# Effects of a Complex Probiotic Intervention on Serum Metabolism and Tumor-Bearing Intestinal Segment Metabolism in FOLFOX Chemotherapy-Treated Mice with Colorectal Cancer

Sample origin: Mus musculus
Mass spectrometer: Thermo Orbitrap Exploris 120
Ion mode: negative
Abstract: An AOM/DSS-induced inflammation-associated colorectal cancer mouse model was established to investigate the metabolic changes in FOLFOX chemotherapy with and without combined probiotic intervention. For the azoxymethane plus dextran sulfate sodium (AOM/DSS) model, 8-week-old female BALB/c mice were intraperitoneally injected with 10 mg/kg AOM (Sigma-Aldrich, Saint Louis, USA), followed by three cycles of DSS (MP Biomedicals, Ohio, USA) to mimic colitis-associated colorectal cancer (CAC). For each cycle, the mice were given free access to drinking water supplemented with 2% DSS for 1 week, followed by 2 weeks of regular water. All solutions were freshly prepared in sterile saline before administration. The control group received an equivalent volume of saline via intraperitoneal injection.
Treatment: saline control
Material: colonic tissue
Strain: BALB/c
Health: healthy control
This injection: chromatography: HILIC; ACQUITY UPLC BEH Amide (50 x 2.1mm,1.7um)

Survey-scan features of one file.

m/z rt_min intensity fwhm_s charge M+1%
175.936 4.00 2.5e5 5 - -
179.882 4.00 2.5e5 3 - -
549.995 4.00 2.5e5 3 - -
414.010 4.00 2.2e5 3 - -
234.879 4.00 2.1e5 3 - -
428.817 4.00 2.0e5 3 - -
164.071 4.00 1.8e5 120 - -
197.921 4.00 1.7e5 3 - -
1116.223 4.00 1.6e5 3 - -
232.882 4.01 1.9e6 4 - -
563.121 4.01 1.0e6 3 1 24
661.088 4.01 9.5e5 3 - -
218.904 4.01 8.9e5 4 - -
259.838 4.01 7.6e5 3 - -
759.056 4.01 4.6e5 3 - -
434.811 4.01 1.8e5 3 - -
218.913 4.01 1.7e5 3 - -
220.938 4.01 1.6e5 3 - -
352.831 4.03 1.5e6 4 - -
456.806 4.03 1.2e6 3 - -
472.780 4.03 9.3e5 3 - -
434.826 4.03 7.3e5 3 - -
450.800 4.03 6.6e5 3 - -
196.885 4.03 5.9e5 4 - -
570.746 4.03 2.8e5 2 - -
554.775 4.03 2.5e5 2 - -
256.969 4.03 2.5e5 3 - -
354.827 4.03 2.4e5 3 - -
452.028 4.03 2.3e5 4 - -
474.777 4.03 2.0e5 2 - -
458.802 4.03 2.0e5 3 - -
368.805 4.03 2.0e5 2 - -
452.795 4.03 1.9e5 3 - -
621.958 4.03 1.5e5 3 - -
110.985 4.04 2.3e6 2 - -
283.980 4.04 8.8e5 2 - -
288.986 4.04 5.3e5 3 - -
606.073 4.04 4.4e5 3 - -
238.890 4.04 4.3e5 4 - -
178.962 4.04 3.6e5 3 - -
